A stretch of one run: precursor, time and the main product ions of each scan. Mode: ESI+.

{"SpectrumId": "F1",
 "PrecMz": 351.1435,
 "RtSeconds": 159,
 "mz_array": [126.998,134.098,146.995,186.068,207.073,243.021,247.131,261.065,265.142,271.058,273.020,285.005,286.064,309.069,318.067,345.041,349.284,351.142],
 "intensity_array": [33,6,6,6,6,6,69,12,7,42,6,6,7,6,15,7,6,100]}

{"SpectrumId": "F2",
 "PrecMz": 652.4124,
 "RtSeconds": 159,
 "mz_array": [85.026,89.055,133.083,147.065,169.084,177.054,332.054,347.077,348.081,353.215,509.133,635.388,636.387,652.416],
 "intensity_array": [6,15,22,4,4,5,5,100,9,4,11,32,13,57]}

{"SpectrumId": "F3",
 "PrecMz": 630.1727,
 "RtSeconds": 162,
 "mz_array": [85.026,129.053,147.064,153.018,177.055,195.027,263.057,303.088,304.091,345.102,377.063,431.133,449.144,465.141,466.163,476.119,611.203,630.173],
 "intensity_array": [9,9,11,14,17,7,6,100,20,8,9,8,14,23,7,37,9,13]}

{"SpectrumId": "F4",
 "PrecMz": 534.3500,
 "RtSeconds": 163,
 "mz_array": [89.055,129.053,133.083,177.053,207.065,213.052,303.087,304.083,323.260,335.090,367.110,385.124,413.148,431.157,457.146,517.322,532.268,534.353],
 "intensity_array": [30,23,31,30,54,22,31,24,27,21,23,29,23,23,28,33,24,100]}

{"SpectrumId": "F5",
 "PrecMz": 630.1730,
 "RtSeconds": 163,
 "mz_array": [85.024,129.054,147.062,153.016,177.054,195.028,303.089,304.093,331.098,377.057,395.067,431.134,449.149,465.142,466.145,476.116,627.366,630.168],
 "intensity_array": [11,12,9,19,9,8,100,17,7,10,10,8,23,17,7,24,7,15]}

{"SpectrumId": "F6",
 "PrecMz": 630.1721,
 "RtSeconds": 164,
 "mz_array": [85.025,129.053,147.064,153.018,177.054,303.088,304.090,377.056,395.070,431.138,449.149,465.140,466.139,476.112,477.117,627.358,628.359,630.175],
 "intensity_array": [9,11,6,15,10,100,15,5,5,7,14,16,7,16,6,9,5,9]}

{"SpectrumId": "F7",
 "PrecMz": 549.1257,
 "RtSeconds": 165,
 "mz_array": [103.035,103.074,207.071,283.059,299.058,313.069,314.079,325.066,328.055,343.082,344.085,413.185,469.117,505.135,531.109,531.322,547.274,549.129],
 "intensity_array": [22,13,11,9,15,23,15,11,12,65,11,11,13,10,8,9,11,100]}

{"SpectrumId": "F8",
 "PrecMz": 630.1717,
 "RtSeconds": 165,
 "mz_array": [85.024,129.052,147.062,153.017,177.054,303.088,304.088,331.098,431.136,449.146,450.148,465.140,466.145,476.116,477.122,611.190,627.353,630.168],
 "intensity_array": [11,11,9,14,15,100,17,8,7,27,5,32,6,37,5,6,15,26]}

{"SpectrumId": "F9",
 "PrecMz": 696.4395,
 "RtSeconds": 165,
 "mz_array": [89.054,133.083,140.067,177.053,177.112,207.063,221.137,265.164,301.117,319.129,337.138,373.145,374.135,667.144,677.284,679.412,680.418,696.444],
 "intensity_array": [20,19,7,9,8,26,6,8,7,6,9,7,7,6,9,29,17,100]}

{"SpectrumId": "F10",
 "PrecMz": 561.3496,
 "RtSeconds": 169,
 "mz_array": [89.058,103.071,121.071,133.086,134.087,147.101,177.054,177.109,191.128,203.077,207.070,265.168,297.242,309.185,313.065,531.180,559.306,561.353],
 "intensity_array": [23,100,17,51,17,53,63,97,24,26,19,24,16,21,17,18,33,59]}

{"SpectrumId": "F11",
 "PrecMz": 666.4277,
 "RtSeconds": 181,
 "mz_array": [89.056,103.035,103.073,133.092,147.100,177.110,207.068,314.129,361.092,450.206,452.231,506.206,615.234,647.279,649.398,650.398,651.406,666.434],
 "intensity_array": [14,11,14,8,13,14,9,9,8,10,10,11,10,15,17,10,10,100]}

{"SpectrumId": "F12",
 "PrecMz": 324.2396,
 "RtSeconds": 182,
 "mz_array": [89.054,101.097,115.073,117.088,120.072,133.084,135.101,163.076,175.132,177.111,191.128,193.143,201.046,217.054,232.161,289.137,289.193,309.228],
 "intensity_array": [14,8,43,57,5,15,6,6,21,10,10,5,5,8,5,6,8,100]}

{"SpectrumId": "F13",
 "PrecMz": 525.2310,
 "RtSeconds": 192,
 "mz_array": [82.063,127.045,134.037,137.130,170.993,181.058,201.036,223.058,236.128,275.121,287.034,289.054,290.055,404.199,481.239,508.992,523.220,525.236],
 "intensity_array": [9,12,10,10,8,11,12,8,8,9,18,15,10,10,16,9,14,100]}

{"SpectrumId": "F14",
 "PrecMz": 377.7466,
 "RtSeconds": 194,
 "mz_array": [89.057,102.059,103.072,108.066,123.080,124.081,133.075,144.077,147.097,177.110,195.109,199.125,221.141,265.166,297.127,343.117,375.237,376.237],
 "intensity_array": [100,12,73,11,13,26,26,18,34,59,22,16,13,12,11,12,59,31]}

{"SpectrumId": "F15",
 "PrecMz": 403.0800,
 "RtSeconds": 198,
 "mz_array": [103.071,189.010,201.004,218.093,254.144,257.105,261.029,263.065,273.040,303.040,317.066,318.063,352.047,365.115,372.082,381.093,391.034,403.079],
 "intensity_array": [16,16,20,15,17,16,20,21,15,20,100,30,15,18,36,17,14,28]}

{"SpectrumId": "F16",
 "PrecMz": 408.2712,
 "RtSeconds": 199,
 "mz_array": [87.041,89.056,103.071,127.034,133.082,151.082,177.111,188.105,195.116,201.025,239.136,261.152,265.163,276.156,300.157,363.054,399.758,400.246],
 "intensity_array": [20,100,85,27,91,23,52,36,34,20,18,16,30,21,17,19,45,44]}

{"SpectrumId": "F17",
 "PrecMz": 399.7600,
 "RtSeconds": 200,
 "mz_array": [89.057,90.059,102.063,103.072,133.084,147.097,155.095,166.090,177.112,206.125,221.137,265.161,317.061,347.083,352.067,353.210,368.148,398.147],
 "intensity_array": [58,14,20,47,100,29,33,14,37,14,44,15,15,14,12,12,15,13]}

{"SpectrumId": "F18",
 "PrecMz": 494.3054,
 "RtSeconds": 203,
 "mz_array": [89.057,93.063,102.059,145.026,149.053,149.128,167.113,175.097,177.052,177.111,178.056,223.007,229.061,233.148,250.123,345.088,491.581,494.304],
 "intensity_array": [10,13,10,26,18,15,13,13,100,21,47,12,14,15,14,11,18,16]}

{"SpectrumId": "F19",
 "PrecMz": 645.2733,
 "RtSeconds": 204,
 "mz_array": [123.113,210.052,241.194,256.156,280.212,281.116,281.178,282.173,285.123,331.125,365.117,483.226,484.228,642.758,643.284,643.335,643.681,645.275],
 "intensity_array": [3,3,3,3,3,2,4,6,4,8,4,12,3,3,4,3,3,100]}

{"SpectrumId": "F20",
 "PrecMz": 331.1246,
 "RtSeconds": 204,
 "mz_array": [75.038,123.115,149.012,149.058,156.035,172.035,177.006,178.073,187.065,193.049,201.007,219.016,233.036,250.098,263.010,281.117,298.155,331.122],
 "intensity_array": [8,8,12,11,7,7,11,8,8,8,7,19,8,37,7,8,8,100]}

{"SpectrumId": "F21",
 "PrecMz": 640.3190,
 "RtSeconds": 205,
 "mz_array": [79.048,147.118,207.062,207.138,219.101,281.176,282.181,299.183,316.058,331.085,331.123,332.087,398.168,443.233,489.206,587.259,637.180,638.183],
 "intensity_array": [8,9,6,7,7,100,21,6,27,88,6,31,6,11,7,7,18,14]}

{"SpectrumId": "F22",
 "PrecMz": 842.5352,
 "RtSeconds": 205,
 "mz_array": [134.086,169.046,189.112,208.084,265.069,267.160,273.142,308.100,331.120,355.133,369.121,435.251,466.198,492.654,725.326,826.492,838.487,842.534],
 "intensity_array": [16,10,13,10,10,17,14,12,11,11,11,10,10,10,10,11,10,100]}

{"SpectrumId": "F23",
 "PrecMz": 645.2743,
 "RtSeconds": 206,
 "mz_array": [105.067,117.031,135.118,147.048,171.112,187.095,189.074,250.095,317.069,335.204,363.248,396.256,413.181,483.224,544.200,583.187,617.244,645.272],
 "intensity_array": [9,7,8,7,7,8,6,6,6,7,7,6,7,12,10,7,6,100]}

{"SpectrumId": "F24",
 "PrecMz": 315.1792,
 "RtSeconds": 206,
 "mz_array": [81.063,105.038,112.082,136.050,149.054,158.984,177.050,181.048,183.100,185.115,188.886,216.066,242.977,249.025,255.116,267.146,284.925,315.180],
 "intensity_array": [11,7,5,5,10,4,5,4,4,4,5,6,5,4,4,5,4,100]}

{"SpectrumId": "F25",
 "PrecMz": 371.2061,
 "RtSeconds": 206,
 "mz_array": [161.059,175.038,177.064,183.067,188.077,203.123,207.036,207.065,249.073,264.990,279.064,279.090,310.050,316.147,322.068,353.103,369.229,371.202],
 "intensity_array": [6,10,8,6,7,6,5,11,8,10,5,8,6,8,9,6,8,100]}

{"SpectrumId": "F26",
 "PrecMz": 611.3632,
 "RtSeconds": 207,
 "mz_array": [109.099,123.111,149.128,165.125,177.164,279.270,289.258,291.269,303.087,307.266,308.273,309.280,325.269,327.291,343.292,345.297,537.311,609.261],
 "intensity_array": [14,17,13,38,22,12,37,21,14,100,34,20,26,48,14,14,14,12]}

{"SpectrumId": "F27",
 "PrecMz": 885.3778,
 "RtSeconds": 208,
 "mz_array": [103.072,146.058,157.096,177.108,188.082,260.099,261.121,262.123,286.153,312.135,330.146,331.148,357.165,385.173,547.210,635.300,881.444,885.381],
 "intensity_array": [3,9,7,3,3,4,5,3,4,4,11,3,3,3,3,3,3,100]}

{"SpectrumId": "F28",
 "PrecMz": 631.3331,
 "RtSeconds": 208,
 "mz_array": [119.087,125.133,135.110,137.005,161.128,165.126,223.129,291.006,366.275,383.277,391.167,425.260,462.147,548.134,569.342,587.345,590.352,631.333],
 "intensity_array": [10,9,10,9,11,10,12,9,9,20,11,9,9,10,11,19,9,100]}

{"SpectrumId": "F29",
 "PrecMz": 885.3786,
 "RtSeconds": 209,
 "mz_array": [75.037,134.061,146.048,157.095,261.123,261.151,287.077,303.138,330.149,331.144,361.098,434.176,469.201,678.254,868.362,869.523,883.369,885.386],
 "intensity_array": [15,21,23,30,41,16,15,17,16,27,18,22,17,15,16,18,17,100]}

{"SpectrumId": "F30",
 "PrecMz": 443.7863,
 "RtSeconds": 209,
 "mz_array": [89.056,103.073,124.079,133.082,136.080,142.053,147.101,168.103,177.117,188.097,191.124,195.106,198.038,199.126,213.086,288.092,297.202,441.077],
 "intensity_array": [76,50,15,100,20,17,62,24,34,21,17,17,17,22,16,16,17,39]}

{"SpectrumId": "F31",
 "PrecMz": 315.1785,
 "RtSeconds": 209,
 "mz_array": [91.052,105.029,145.017,162.055,166.084,173.014,202.086,219.010,221.136,222.031,254.118,255.086,255.158,257.119,276.080,313.154,313.200,315.180],
 "intensity_array": [3,4,5,4,7,5,4,4,6,5,6,4,7,5,5,4,9,100]}

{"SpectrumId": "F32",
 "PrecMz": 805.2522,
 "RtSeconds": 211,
 "mz_array": [125.055,149.059,153.016,153.052,179.036,195.062,197.071,213.049,225.086,311.094,479.134,497.148,497.192,498.150,501.121,521.140,563.147,641.194],
 "intensity_array": [33,13,52,23,26,15,20,14,13,33,29,100,30,23,15,21,14,18]}

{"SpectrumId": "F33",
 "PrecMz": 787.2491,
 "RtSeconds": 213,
 "mz_array": [127.038,129.053,133.096,137.055,153.017,208.075,252.087,268.111,311.092,312.094,313.066,333.092,355.085,433.140,479.139,480.134,489.167,787.240],
 "intensity_array": [13,42,15,18,21,13,15,14,100,15,16,23,14,14,56,27,14,14]}

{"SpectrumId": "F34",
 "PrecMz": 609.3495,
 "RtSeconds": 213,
 "mz_array": [123.114,135.115,139.110,151.109,165.124,207.064,277.252,287.238,289.253,290.257,303.087,305.250,307.265,308.267,323.257,325.273,343.282,555.319],
 "intensity_array": [20,13,22,13,13,26,25,18,53,13,16,16,100,22,19,26,16,13]}

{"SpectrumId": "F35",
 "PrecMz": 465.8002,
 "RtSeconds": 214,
 "mz_array": [89.056,102.064,103.073,107.070,133.082,145.047,147.100,155.096,173.098,177.109,177.131,201.167,220.189,243.156,265.169,269.186,288.180,463.300],
 "intensity_array": [23,18,37,22,100,18,23,17,18,47,18,24,17,36,19,46,16,20]}

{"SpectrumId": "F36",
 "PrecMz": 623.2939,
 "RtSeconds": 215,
 "mz_array": [93.066,129.069,147.114,153.123,171.115,207.138,281.177,282.161,289.253,299.189,300.193,305.248,307.265,323.261,324.259,343.293,377.162,443.229],
 "intensity_array": [8,6,7,5,13,15,100,8,6,34,14,17,10,13,4,5,5,5]}

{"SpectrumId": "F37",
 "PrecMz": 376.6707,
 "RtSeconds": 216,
 "mz_array": [107.072,170.070,178.085,181.094,184.122,189.154,243.135,245.070,289.128,321.151,325.161,332.141,341.171,354.661,355.152,362.150,367.666,376.670],
 "intensity_array": [5,5,5,5,7,8,5,6,5,5,5,7,5,23,7,6,6,100]}

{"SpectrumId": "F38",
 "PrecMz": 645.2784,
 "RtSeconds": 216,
 "mz_array": [143.104,163.059,171.086,173.048,173.104,204.069,243.115,255.120,285.126,299.119,303.132,304.136,390.059,483.225,506.182,603.279,643.284,645.277],
 "intensity_array": [13,14,13,17,18,13,32,15,21,13,49,27,14,30,13,13,19,100]}

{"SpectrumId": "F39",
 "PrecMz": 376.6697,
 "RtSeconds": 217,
 "mz_array": [83.048,121.104,147.101,177.049,201.102,202.100,215.015,296.067,309.115,311.107,314.728,320.141,332.158,341.251,354.655,355.158,362.690,376.670],
 "intensity_array": [10,8,7,10,8,9,8,8,7,8,7,7,9,10,27,17,13,100]}

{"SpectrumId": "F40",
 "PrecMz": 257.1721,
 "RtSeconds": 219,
 "mz_array": [116.982,145.101,163.148,184.992,199.044,203.080,206.169,217.046,223.053,229.044,239.144,257.175],
 "intensity_array": [6,6,7,5,9,5,9,11,6,6,6,100]}

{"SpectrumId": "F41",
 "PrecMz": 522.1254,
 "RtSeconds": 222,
 "mz_array": [81.065,102.076,147.100,149.094,165.093,195.110,199.125,210.116,228.036,230.043,231.053,236.026,255.196,274.071,275.074,276.082,319.167,522.123],
 "intensity_array": [6,7,10,8,6,7,6,6,6,10,18,7,10,100,39,7,6,92]}

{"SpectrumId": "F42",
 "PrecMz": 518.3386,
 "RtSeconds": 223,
 "mz_array": [81.054,89.058,131.072,160.098,177.051,191.093,193.159,219.050,229.078,230.044,231.052,239.148,259.179,274.073,322.209,344.117,417.109,510.832],
 "intensity_array": [6,7,7,7,6,6,6,5,6,6,11,7,6,100,5,6,6,7]}

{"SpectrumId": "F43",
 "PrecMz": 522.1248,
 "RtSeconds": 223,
 "mz_array": [103.071,147.102,177.010,177.112,205.033,205.131,207.067,231.050,239.133,257.206,274.073,274.211,275.080,277.134,292.101,317.950,382.688,522.128],
 "intensity_array": [11,9,7,8,6,8,8,9,6,7,100,9,16,9,6,6,7,99]}

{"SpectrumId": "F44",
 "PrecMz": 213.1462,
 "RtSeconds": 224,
 "mz_array": [91.052,195.122,213.148],
 "intensity_array": [7,6,100]}

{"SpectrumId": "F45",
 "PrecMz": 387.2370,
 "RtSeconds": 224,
 "mz_array": [149.007,209.079,255.045,269.139,302.123,314.105,329.263,339.128,341.120,344.683,356.115,367.144,368.071,368.103,368.261,382.176,385.232,387.238],
 "intensity_array": [1,1,1,2,1,1,1,1,1,1,1,1,1,1,1,1,1,100]}

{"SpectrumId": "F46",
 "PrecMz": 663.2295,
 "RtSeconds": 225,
 "mz_array": [109.026,121.098,122.102,149.094,150.098,167.106,168.058,177.048,209.041,221.159,263.145,313.064,346.180,361.090,393.112,449.212,535.105,642.328],
 "intensity_array": [12,19,17,100,27,14,15,15,13,13,14,16,14,26,13,13,14,12]}

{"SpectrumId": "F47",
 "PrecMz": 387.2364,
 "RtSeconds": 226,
 "mz_array": [89.056,103.065,161.091,165.047,177.061,189.151,207.064,244.998,265.127,269.141,346.080,350.420,357.118,367.271,368.065,368.264,377.099,387.236],
 "intensity_array": [1,1,1,1,2,1,1,2,2,3,1,2,1,2,1,3,1,100]}

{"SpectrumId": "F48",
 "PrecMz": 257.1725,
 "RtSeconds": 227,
 "mz_array": [91.049,131.084,174.054,176.930,231.015,239.151,255.159,257.175],
 "intensity_array": [9,5,7,9,9,12,5,100]}

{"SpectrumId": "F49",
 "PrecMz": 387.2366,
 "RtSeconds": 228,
 "mz_array": [137.059,146.060,176.019,177.061,267.050,277.205,321.022,322.134,334.745,336.087,346.290,367.072,368.085,370.165,375.108,385.211,385.322,387.234],
 "intensity_array": [6,11,6,14,5,5,8,7,7,6,7,10,10,7,6,10,9,100]}

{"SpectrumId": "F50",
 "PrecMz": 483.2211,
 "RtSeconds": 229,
 "mz_array": [87.047,105.065,115.051,127.038,135.087,135.115,177.051,197.150,203.048,234.198,252.124,253.018,255.106,283.196,318.108,361.100,481.213,483.215],
 "intensity_array": [12,9,11,13,8,8,10,8,8,8,9,8,13,10,9,11,16,100]}

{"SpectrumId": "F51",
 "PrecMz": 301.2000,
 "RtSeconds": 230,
 "mz_array": [123.079,133.101,135.112,149.087,163.141,235.979,257.102,267.161,281.100,283.175,293.136,299.160,301.198],
 "intensity_array": [5,3,6,6,2,5,5,7,4,8,11,3,100]}

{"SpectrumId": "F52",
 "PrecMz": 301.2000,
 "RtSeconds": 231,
 "mz_array": [193.086,194.942,212.954,239.057,270.111,283.189,301.199],
 "intensity_array": [8,7,6,9,10,12,100]}

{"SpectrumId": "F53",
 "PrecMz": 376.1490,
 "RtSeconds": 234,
 "mz_array": [129.043,130.063,170.039,170.059,187.066,231.062,239.075,241.104,252.093,256.050,257.060,269.112,293.134,321.121,330.076,330.133,362.154,376.148],
 "intensity_array": [3,26,4,3,3,4,5,3,3,4,3,3,3,3,3,3,4,100]}

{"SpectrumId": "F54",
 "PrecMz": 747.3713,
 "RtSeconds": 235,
 "mz_array": [289.164,313.127,375.174,383.677,384.176,384.678,579.285,609.299,692.366,720.367,721.384,722.400,723.390,728.400,732.365,733.383,744.445,747.374],
 "intensity_array": [18,16,19,100,31,19,22,56,17,50,16,39,15,18,82,32,17,74]}

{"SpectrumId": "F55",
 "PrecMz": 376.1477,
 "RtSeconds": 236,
 "mz_array": [130.063,164.921,180.984,185.091,195.012,206.044,212.140,242.032,246.098,271.033,282.108,285.162,293.130,307.092,362.149,362.654,367.133,376.148],
 "intensity_array": [21,3,5,4,4,4,3,4,4,4,4,4,4,4,6,4,4,100]}

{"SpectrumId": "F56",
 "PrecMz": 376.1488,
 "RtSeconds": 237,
 "mz_array": [120.976,121.065,122.025,130.063,152.011,157.997,167.145,183.054,203.033,229.911,250.085,252.116,300.959,314.133,331.076,342.042,345.014,376.148],
 "intensity_array": [6,7,7,18,6,7,7,7,6,6,7,8,8,6,7,6,7,100]}

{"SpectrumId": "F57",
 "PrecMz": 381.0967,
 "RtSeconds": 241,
 "mz_array": [117.089,195.108,206.994,211.066,214.022,225.100,247.100,255.172,263.171,281.033,319.047,323.160,323.946,347.224,366.079,367.054,367.183,381.097],
 "intensity_array": [4,4,4,4,4,4,3,5,2,5,5,5,4,3,19,3,3,100]}

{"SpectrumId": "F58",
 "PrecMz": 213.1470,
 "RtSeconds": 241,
 "mz_array": [111.007,111.077,135.117,166.931,167.193,168.076,183.054,195.127,206.984,213.148],
 "intensity_array": [21,27,65,12,17,17,17,43,13,100]}

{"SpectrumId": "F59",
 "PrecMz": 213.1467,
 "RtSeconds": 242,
 "mz_array": [89.056,135.113,151.105,195.119,203.931,213.148],
 "intensity_array": [15,31,16,12,7,100]}

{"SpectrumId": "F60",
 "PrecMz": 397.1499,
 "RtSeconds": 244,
 "mz_array": [95.086,131.104,156.090,189.009,193.048,193.080,233.987,235.011,240.185,291.175,324.041,325.109,326.142,347.284,370.863,374.671,395.261,397.153],
 "intensity_array": [7,8,6,7,7,6,11,7,7,8,7,18,11,7,7,8,10,100]}

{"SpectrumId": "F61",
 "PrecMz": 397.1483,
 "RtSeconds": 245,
 "mz_array": [133.102,179.052,189.012,199.136,215.065,251.173,258.070,271.107,272.111,296.944,307.154,309.244,325.123,326.151,351.106,353.055,395.251,397.149],
 "intensity_array": [12,9,9,9,19,9,18,11,15,8,9,9,40,11,11,10,11,100]}

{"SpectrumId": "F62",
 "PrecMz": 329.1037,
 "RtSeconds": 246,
 "mz_array": [95.044,151.052,197.044,267.069,268.072,283.061,285.056,285.086,286.081,289.139,296.067,297.038,299.056,300.034,300.083,313.070,314.085,329.105],
 "intensity_array": [4,2,2,6,6,8,2,4,2,2,4,2,21,2,2,8,7,100]}

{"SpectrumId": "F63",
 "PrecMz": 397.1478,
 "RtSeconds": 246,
 "mz_array": [99.076,101.088,132.060,135.079,185.137,244.173,244.995,258.097,263.167,293.211,321.060,325.132,339.153,353.170,359.117,361.091,395.149,397.145],
 "intensity_array": [9,11,7,7,10,8,10,10,10,9,14,38,7,12,9,12,9,100]}

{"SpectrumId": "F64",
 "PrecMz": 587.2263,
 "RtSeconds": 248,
 "mz_array": [143.003,157.102,159.115,160.108,175.149,177.124,199.112,301.162,301.266,371.146,377.012,381.100,389.179,390.150,395.179,407.165,434.654,489.232],
 "intensity_array": [12,12,100,16,13,51,19,13,14,26,13,12,13,14,13,24,12,13]}

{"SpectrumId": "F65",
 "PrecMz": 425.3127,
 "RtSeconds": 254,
 "mz_array": [117.088,118.090,175.130,192.030,206.052,213.147,233.179,250.042,271.059,291.213,292.080,320.133,321.111,335.984,336.117,355.160,423.233,425.318],
 "intensity_array": [100,22,96,10,14,12,18,12,13,11,14,14,12,11,12,14,37,73]}

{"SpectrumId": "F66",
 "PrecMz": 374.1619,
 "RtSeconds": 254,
 "mz_array": [131.000,133.104,164.020,168.001,196.034,211.063,217.036,233.164,235.090,252.095,283.140,293.057,293.139,318.120,325.097,325.126,333.125,374.166],
 "intensity_array": [29,22,19,16,39,68,17,17,19,26,20,22,20,20,19,100,27,68]}

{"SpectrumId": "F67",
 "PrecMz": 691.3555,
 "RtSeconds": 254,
 "mz_array": [81.031,81.067,129.069,135.115,177.131,197.110,201.093,215.028,269.174,270.182,276.194,337.095,349.239,385.131,414.221,511.283,512.294,682.727],
 "intensity_array": [10,8,8,8,14,9,9,8,100,11,9,10,13,9,17,14,22,11]}

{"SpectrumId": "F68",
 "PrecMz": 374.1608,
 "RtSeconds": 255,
 "mz_array": [121.025,149.105,156.037,177.000,180.075,181.060,191.073,202.004,211.057,244.096,270.135,282.082,293.127,294.142,325.117,365.154,372.295,374.166],
 "intensity_array": [37,23,24,22,26,28,33,25,100,68,23,23,22,21,35,32,22,30]}

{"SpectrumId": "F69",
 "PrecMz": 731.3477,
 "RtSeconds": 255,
 "mz_array": [127.031,137.063,207.071,231.052,277.094,284.113,338.131,365.108,391.095,398.163,413.134,479.731,569.279,570.293,623.278,661.281,669.738,731.348],
 "intensity_array": [11,8,11,9,5,6,7,9,6,6,6,6,6,9,6,7,6,100]}

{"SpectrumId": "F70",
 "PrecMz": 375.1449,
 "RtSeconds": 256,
 "mz_array": [90.943,120.087,182.029,189.010,191.066,196.033,207.073,211.059,217.044,241.164,244.114,294.141,306.111,318.116,325.120,365.652,373.215,375.150],
 "intensity_array": [8,9,11,8,26,10,8,67,11,8,11,8,9,19,10,9,36,100]}

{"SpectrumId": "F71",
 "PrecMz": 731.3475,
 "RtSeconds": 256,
 "mz_array": [95.048,189.982,193.090,221.076,229.151,290.255,333.117,457.199,465.283,467.136,471.254,569.288,570.302,642.771,691.360,704.700,729.331,731.346],
 "intensity_array": [4,4,4,6,6,4,4,5,4,4,4,7,4,4,4,4,4,100]}

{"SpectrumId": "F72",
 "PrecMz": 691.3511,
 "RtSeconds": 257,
 "mz_array": [149.121,161.126,177.129,199.105,229.146,269.175,270.178,349.242,367.244,385.289,389.157,413.219,441.191,512.289,512.332,513.110,535.537,689.264],
 "intensity_array": [12,10,10,10,16,100,16,30,10,9,9,12,9,9,10,9,9,9]}

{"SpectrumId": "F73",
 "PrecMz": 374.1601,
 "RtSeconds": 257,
 "mz_array": [119.085,131.001,147.026,167.022,181.080,237.088,252.092,265.109,269.106,269.173,279.332,293.130,299.115,318.112,325.122,333.115,351.169,374.162],
 "intensity_array": [12,18,16,12,11,16,33,14,17,12,12,12,17,20,100,27,17,42]}

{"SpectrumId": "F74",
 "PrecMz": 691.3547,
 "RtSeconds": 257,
 "mz_array": [95.085,149.131,177.051,195.138,251.160,269.176,270.179,324.123,337.053,349.236,367.245,374.156,413.223,431.227,432.245,493.277,511.292,673.333],
 "intensity_array": [4,7,4,7,6,100,11,4,5,11,5,4,10,6,6,4,16,6]}

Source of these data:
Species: Citrus sinensis
Mass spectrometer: maXis 4G
Sample: extract: ethanol (100%); material: leaf
Project: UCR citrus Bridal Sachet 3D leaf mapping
